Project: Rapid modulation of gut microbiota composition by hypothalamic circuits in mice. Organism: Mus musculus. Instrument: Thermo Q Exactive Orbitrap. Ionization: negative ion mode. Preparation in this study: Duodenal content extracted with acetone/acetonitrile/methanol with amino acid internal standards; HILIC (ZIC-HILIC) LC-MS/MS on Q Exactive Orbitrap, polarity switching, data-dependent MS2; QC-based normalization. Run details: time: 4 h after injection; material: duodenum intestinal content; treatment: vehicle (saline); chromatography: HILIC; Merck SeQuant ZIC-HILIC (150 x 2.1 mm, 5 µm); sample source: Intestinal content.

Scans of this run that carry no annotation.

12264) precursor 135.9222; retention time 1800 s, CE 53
61.9884 [100] 67.3028 [7] 90.2268 [7] 90.4349 [8] 91.9907 [8] 111.7804 [8] 123.6243 [8]

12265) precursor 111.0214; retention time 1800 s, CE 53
78.9089 [49] 78.9595 [100] 91.9915 [87] 111.0222 [62]

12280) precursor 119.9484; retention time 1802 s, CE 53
61.9884 [100]

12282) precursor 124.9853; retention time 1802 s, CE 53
61.9884 [100] 68.8937 [4] 96.9614 [7] 107.8838 [5]

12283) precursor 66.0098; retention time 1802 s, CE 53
66.0099 [100]

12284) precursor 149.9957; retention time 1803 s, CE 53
82.8956 [43] 91.9910 [81] 94.0399 [46] 108.0218 [100] 130.0291 [40]

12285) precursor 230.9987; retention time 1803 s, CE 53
68.9959 [100] 80.0605 [14] 91.9919 [25] 114.9908 [20] 160.0925 [15]

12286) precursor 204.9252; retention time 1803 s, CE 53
51.8997 [10] 53.9126 [8] 61.9884 [100] 102.9223 [10] 136.9932 [9]

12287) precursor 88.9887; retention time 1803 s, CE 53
87.1514 [100]

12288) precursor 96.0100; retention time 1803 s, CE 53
50.0034 [66] 57.8703 [16] 68.0143 [100] 69.0230 [17] 71.7965 [18] 85.4435 [20]

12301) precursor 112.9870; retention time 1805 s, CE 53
68.9959 [100] 112.9870 [3]

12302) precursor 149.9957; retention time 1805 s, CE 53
55.2479 [14] 66.7414 [14] 68.8191 [17] 106.0060 [32] 149.9962 [100]

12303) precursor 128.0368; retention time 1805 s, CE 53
55.8108 [7] 59.6255 [7] 64.5324 [7] 70.2157 [8] 73.9100 [7] 75.2746 [7] 95.5068 [7] 108.1671 [8]
128.0369 [100]

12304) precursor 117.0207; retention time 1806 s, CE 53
73.0298 [100] 91.9898 [13] 99.0101 [16] 99.9269 [56] 117.0210 [43]

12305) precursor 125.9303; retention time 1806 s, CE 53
65.9988 [63] 91.9927 [100] 98.8837 [61] 125.9306 [87]

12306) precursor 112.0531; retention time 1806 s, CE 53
52.1691 [25] 54.8473 [23] 69.7874 [27] 72.5010 [29] 91.9907 [60] 98.4992 [32] 112.0536 [100]

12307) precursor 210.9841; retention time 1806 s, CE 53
91.9932 [100] 115.5324 [50] 153.5586 [60] 161.0351 [80]

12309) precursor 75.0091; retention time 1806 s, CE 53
61.4597 [19] 61.8284 [20] 62.5136 [19] 75.0093 [100]

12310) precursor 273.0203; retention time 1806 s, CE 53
68.9959 [100] 91.9934 [85] 96.4995 [45] 135.2877 [38] 141.6327 [40] 154.3252 [38] 169.1212 [38] 178.5577 [35]
196.2673 [39] 199.7452 [47] 225.4730 [40]

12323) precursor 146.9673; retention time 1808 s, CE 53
61.9884 [100]

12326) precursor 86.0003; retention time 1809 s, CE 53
57.3732 [5] 61.6124 [5] 63.4789 [6] 86.0003 [100]

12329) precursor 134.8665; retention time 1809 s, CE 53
63.0909 [7] 65.0146 [59] 66.0098 [15] 90.0720 [7] 92.0264 [100] 94.0468 [8] 99.9271 [10] 134.8668 [64]

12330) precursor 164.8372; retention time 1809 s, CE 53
60.2295 [38] 61.9883 [100] 66.3670 [36] 76.2857 [41] 91.9936 [46] 164.8381 [85]

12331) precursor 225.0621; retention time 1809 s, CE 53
59.9031 [56] 91.9915 [100] 124.9530 [72] 155.8929 [83]

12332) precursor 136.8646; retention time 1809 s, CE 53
99.0051 [27] 104.0457 [26] 110.8866 [29] 136.8638 [100]

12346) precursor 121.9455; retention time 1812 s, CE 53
54.7283 [3] 61.9884 [100] 62.7500 [2] 63.1172 [2] 63.9926 [3] 69.4623 [3] 69.4951 [3] 70.5785 [2]
74.5421 [3] 107.4819 [3]

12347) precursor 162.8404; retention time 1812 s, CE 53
61.9884 [100] 84.0910 [4] 124.8922 [4] 162.8405 [21]

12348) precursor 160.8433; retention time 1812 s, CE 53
57.0276 [13] 66.0099 [12] 72.8938 [14] 83.0660 [13] 88.0655 [16] 160.8432 [100]

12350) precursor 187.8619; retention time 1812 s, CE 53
61.9884 [97] 81.0428 [25] 89.0826 [23] 91.9920 [35] 110.8789 [23] 141.8696 [100]

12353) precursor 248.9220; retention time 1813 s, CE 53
56.9264 [27] 91.9898 [43] 99.9271 [100] 104.0096 [32]

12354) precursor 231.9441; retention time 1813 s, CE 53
61.9883 [100] 91.9884 [10] 91.9930 [16] 99.9271 [19]

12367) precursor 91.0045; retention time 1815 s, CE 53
50.6953 [80] 53.7772 [100] 63.2639 [89] 71.7816 [93]

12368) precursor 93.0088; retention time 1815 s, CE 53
64.0066 [32] 65.0147 [55] 65.9986 [47] 93.0103 [100]

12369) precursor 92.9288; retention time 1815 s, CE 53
64.0068 [40] 65.0147 [100] 65.9988 [38] 78.0980 [25] 86.0237 [28] 92.9289 [93]

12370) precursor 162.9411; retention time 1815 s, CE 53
61.9885 [100] 65.0146 [5] 65.9671 [4] 91.9920 [5] 110.0857 [4]

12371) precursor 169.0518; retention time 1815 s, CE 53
67.0192 [65] 77.0858 [59] 83.0145 [58] 85.0305 [100] 128.0461 [56]

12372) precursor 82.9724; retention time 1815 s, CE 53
51.2615 [85] 57.3901 [90] 75.3758 [100]

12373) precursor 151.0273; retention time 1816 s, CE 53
75.9416 [26] 91.9897 [33] 101.8863 [24] 108.0219 [52] 113.0136 [27] 151.0278 [100]

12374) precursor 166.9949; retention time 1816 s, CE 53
61.7593 [11] 65.9040 [13] 68.9959 [100] 86.7632 [12] 111.8036 [14] 118.6415 [13]

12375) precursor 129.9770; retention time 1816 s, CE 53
61.9883 [100] 63.9937 [10] 88.0412 [12] 91.9896 [21] 107.9790 [14]

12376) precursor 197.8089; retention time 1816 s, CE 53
61.9885 [100] 63.8845 [53] 91.9910 [94] 135.9314 [60] 162.8404 [90] 166.9906 [60]

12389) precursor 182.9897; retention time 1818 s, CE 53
68.9959 [100] 112.9872 [26]

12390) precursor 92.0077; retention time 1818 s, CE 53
58.0859 [80] 61.3812 [81] 69.4427 [100] 71.9074 [99]

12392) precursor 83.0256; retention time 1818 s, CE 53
60.5674 [11] 68.1190 [11] 76.9370 [13] 83.0257 [100]

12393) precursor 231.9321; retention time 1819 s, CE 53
61.9883 [100] 65.8915 [9] 99.9266 [13] 106.9767 [13]

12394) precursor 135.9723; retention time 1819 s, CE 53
61.9884 [100] 91.9918 [7] 93.0298 [10] 100.9270 [6] 132.8626 [6] 135.9724 [15]

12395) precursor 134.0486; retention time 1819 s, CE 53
67.9307 [17] 81.0503 [18] 91.9883 [26] 102.0022 [21] 107.0378 [41] 134.0487 [100]

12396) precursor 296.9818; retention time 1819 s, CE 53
68.9960 [100] 91.9908 [83] 96.0364 [27] 100.0898 [25] 106.8464 [27] 110.1277 [32] 128.1384 [29] 183.0143 [38]
183.1252 [33] 194.1458 [32] 222.2461 [39]

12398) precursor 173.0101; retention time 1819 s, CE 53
51.8562 [59] 61.6923 [72] 72.9867 [67] 86.4679 [83] 91.5015 [92] 91.9913 [99] 113.3458 [80] 125.7370 [81]
145.8568 [100] 146.3810 [87] 161.2361 [82]

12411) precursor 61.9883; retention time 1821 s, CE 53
61.9884 [100]

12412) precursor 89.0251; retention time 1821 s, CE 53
61.7657 [6] 69.0080 [6] 71.0141 [6] 82.1810 [6] 89.0252 [100]

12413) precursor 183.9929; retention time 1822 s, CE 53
68.9959 [100] 69.9993 [54] 87.9042 [3] 91.9924 [4] 112.9871 [10] 113.9905 [22]

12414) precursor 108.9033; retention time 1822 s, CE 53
57.2600 [74] 58.3949 [97] 63.2318 [78] 64.3498 [85] 69.1302 [83] 97.9651 [87] 103.6117 [100]

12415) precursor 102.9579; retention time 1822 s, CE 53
59.0140 [45] 61.9885 [100] 69.0190 [51] 72.9223 [45] 91.9890 [47]

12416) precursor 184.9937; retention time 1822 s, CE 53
54.9882 [17] 61.0149 [18] 68.9959 [100] 91.9917 [23] 130.8348 [19]

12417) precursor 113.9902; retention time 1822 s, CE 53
53.0515 [35] 68.9957 [78] 69.9994 [100] 91.9892 [70] 92.9949 [52]

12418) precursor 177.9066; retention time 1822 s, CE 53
61.9884 [100] 69.0238 [14] 79.0788 [12] 91.9924 [30]

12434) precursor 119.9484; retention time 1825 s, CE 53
61.9884 [100]

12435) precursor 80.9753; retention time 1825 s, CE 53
60.0785 [87] 70.8400 [94] 73.3971 [89] 74.0840 [100] 75.2495 [92]

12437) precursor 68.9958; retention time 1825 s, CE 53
53.7811 [100] 54.1361 [89] 56.7378 [88] 64.1543 [86]

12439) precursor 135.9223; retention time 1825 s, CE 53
51.3269 [7] 53.6172 [6] 54.7991 [6] 61.9884 [100] 64.6668 [6] 64.7426 [7] 89.6451 [7] 93.0296 [8]

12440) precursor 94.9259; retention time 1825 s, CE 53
50.4893 [32] 94.9260 [100]

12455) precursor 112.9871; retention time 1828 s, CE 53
68.9959 [100] 112.9873 [4]
